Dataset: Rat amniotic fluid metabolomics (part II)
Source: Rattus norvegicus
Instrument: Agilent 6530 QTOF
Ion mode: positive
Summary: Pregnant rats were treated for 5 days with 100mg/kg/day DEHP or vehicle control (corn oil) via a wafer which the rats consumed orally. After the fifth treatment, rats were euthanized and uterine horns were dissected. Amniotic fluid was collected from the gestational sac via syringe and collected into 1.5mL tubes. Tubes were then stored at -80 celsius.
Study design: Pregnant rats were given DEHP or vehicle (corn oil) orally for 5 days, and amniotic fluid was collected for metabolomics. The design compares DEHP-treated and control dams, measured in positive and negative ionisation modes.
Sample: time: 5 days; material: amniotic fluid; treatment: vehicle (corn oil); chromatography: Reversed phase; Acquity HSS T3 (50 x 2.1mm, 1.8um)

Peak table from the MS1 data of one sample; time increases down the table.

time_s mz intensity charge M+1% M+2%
1682 270.935 2.5e3 - - -
1683 323.228 2.2e3 - - -
1684 305.018 2.5e3 - - -
1684 740.604 2.1e3 - - -
1686 290.931 1.8e3 - - -
1687 178.951 2.1e3 - - -
1688 697.588 2.2e3 - - -
1688 739.600 3.6e3 - - -
1688 133.970 1.8e3 - - -
1689 146.956 2.1e3 - - -
1690 672.609 4.0e3 1 54 -
1690 295.197 2.5e3 - - -
1690 146.959 2.0e3 - - -
1690 191.025 1.9e3 - - -
1691 658.611 3.2e3 - - -
1692 696.572 2.7e3 - - -
1693 147.956 3.4e3 - - -
1693 851.710 2.0e3 - - -
1694 448.858 2.0e3 - - -
1695 169.079 2.3e3 - - -
1695 305.008 2.2e3 - - -
1696 895.719 3.7e3 - - -
1696 144.065 2.6e3 - - -
1696 290.935 1.9e3 - - -
1697 155.128 2.5e3 - - -
1697 100.963 1.8e3 - - -
1697 603.533 2.9e3 - - -
1699 369.352 4.4e3 - - -
1699 851.712 1.8e3 - - -
1699 142.032 1.8e3 - - -
1699 127.980 5.4e3 - - -
1700 128.982 2.5e3 - - -
1700 896.725 2.4e3 - - -
1700 323.230 2.1e3 - - -
1701 182.971 3.6e3 - - -
1701 147.954 3.2e3 - - -
1702 151.036 1.8e3 - - -
1703 185.111 4.5e3 1 17 -
1704 144.977 3.7e3 - - -
1704 448.356 3.0e3 - - -
1704 323.226 2.6e3 - - -
1705 143.028 3.3e3 - - -
1706 133.968 2.0e3 - - -
1706 182.973 3.0e3 - - -
1706 178.950 2.2e3 - - -
1707 144.979 4.0e3 - - -
1707 672.582 2.8e3 - - -
1707 337.235 1.9e3 - - -
1708 309.213 2.9e3 - - -
1708 882.755 5.1e3 - - -
1708 270.935 2.0e3 - - -
1710 188.977 3.8e3 - - -
1712 146.957 2.3e3 - - -
1713 170.991 1.8e3 - - -
1715 147.957 3.2e3 - - -
1715 169.082 2.2e3 - - -
1716 188.977 3.5e3 - - -
1716 143.030 3.1e3 - - -
1716 694.562 5.7e3 - - -
1716 290.931 1.9e3 - - -
1717 393.298 2.3e3 - - -
1717 142.028 1.8e3 - - -
1718 144.979 4.3e3 - - -
1719 721.581 4.0e3 - - -
1719 133.970 2.0e3 - - -
1719 672.578 2.7e3 - - -
1721 903.741 1.8e3 - - -
1721 117.957 2.9e3 - - -
1722 143.029 3.2e3 - - -
1722 305.018 2.3e3 - - -
1722 393.297 2.2e3 - - -
1723 147.953 3.1e3 - - -
1723 187.984 3.1e3 - - -
1725 309.208 3.3e3 - - -
1726 147.956 3.0e3 - - -
1727 128.980 2.5e3 - - -
1727 170.991 1.9e3 - - -
1728 214.983 2.1e3 - - -
1728 142.031 1.9e3 - - -
1728 147.953 3.0e3 - - -
1728 144.065 2.5e3 - - -
1729 817.611 6.8e3 1 60 -
1729 906.760 2.2e3 - - -
1732 133.970 1.8e3 - - -
1732 185.990 3.7e3 - - -
1732 270.932 2.0e3 - - -
1732 873.695 1.8e3 - - -
1733 318.946 2.0e3 - - -
1733 295.195 3.0e3 - - -
1734 147.957 3.2e3 - - -
1734 309.211 2.9e3 - - -
1734 672.592 2.6e3 - - -
1734 127.981 6.5e3 - - -
1735 143.029 3.0e3 - - -
1736 185.112 4.7e3 - - -
1736 128.984 2.3e3 - - -
1736 923.713 3.0e3 - - -
1736 255.946 1.8e3 - - -
1738 305.018 2.6e3 - - -
1739 323.229 2.3e3 - - -
1740 337.236 1.9e3 - - -
1741 393.297 2.2e3 - - -
1741 854.727 2.1e3 - - -
1742 270.934 1.8e3 - - -
1742 182.973 3.2e3 - - -
1744 127.956 8.5e3 - - -
1746 147.952 3.0e3 - - -
1746 272.947 3.3e3 - - -
1747 144.980 4.2e3 - - -
1748 169.081 2.2e3 - - -
1748 337.240 2.0e3 - - -
1749 144.065 2.4e3 - - -
1749 127.980 5.6e3 - - -
1751 147.956 3.0e3 - - -
1751 191.021 2.0e3 - - -
1752 270.935 1.8e3 - - -
1753 323.228 2.0e3 - - -
1755 344.801 2.7e3 - - -
1755 650.646 2.5e3 1 46 -
1755 128.981 2.7e3 - - -
1756 127.967 7.1e3 - - -
1756 147.952 2.7e3 - - -
1756 133.968 1.8e3 - - -
1757 295.194 3.2e3 - - -
1757 169.079 2.2e3 - - -
1757 146.957 2.0e3 - - -
1757 168.016 1.9e3 - - -
1758 305.004 2.3e3 - - -
1759 171.097 1.8e3 - - -
1760 178.952 2.2e3 - - -
1760 136.063 1.8e3 - - -
1761 146.959 1.8e3 - - -
1761 213.130 1.8e3 - - -
1762 147.952 3.2e3 - - -
1762 133.972 1.9e3 - - -
1763 147.957 3.2e3 - - -
1764 144.065 2.5e3 - - -
1765 142.032 1.9e3 - - -
1765 337.241 1.9e3 - - -
1765 393.294 1.9e3 - - -
1766 158.995 3.0e3 - - -
1766 128.983 2.3e3 - - -
1767 672.599 2.5e3 - - -
1767 323.232 2.2e3 - - -
1767 146.956 1.9e3 - - -
1769 147.952 2.6e3 - - -
1772 214.985 2.1e3 - - -
1772 336.223 3.0e3 - - -
1773 305.017 2.2e3 - - -
1773 239.150 2.0e3 - - -
1775 337.236 1.8e3 - - -
1775 128.984 2.2e3 - - -
1777 309.209 3.2e3 1 31 -
1778 128.980 2.4e3 - - -
1781 169.083 2.4e3 - - -
1782 337.232 1.8e3 - - -
1784 393.297 2.0e3 - - -
1784 147.952 3.1e3 - - -
1784 305.018 2.5e3 - - -
1785 182.975 3.0e3 - - -
1786 147.957 2.8e3 - - -
1786 128.980 2.3e3 - - -
1786 128.983 2.3e3 - - -
1786 169.076 2.3e3 - - -
1787 127.980 5.8e3 - - -
1788 127.956 7.7e3 - - -
1788 158.996 2.8e3 - - -
1788 337.237 1.8e3 - - -
1791 127.968 7.1e3 - - -
1792 647.561 2.2e3 - - -
1796 92.969 1.8e3 - - -
1797 169.079 2.2e3 - - -
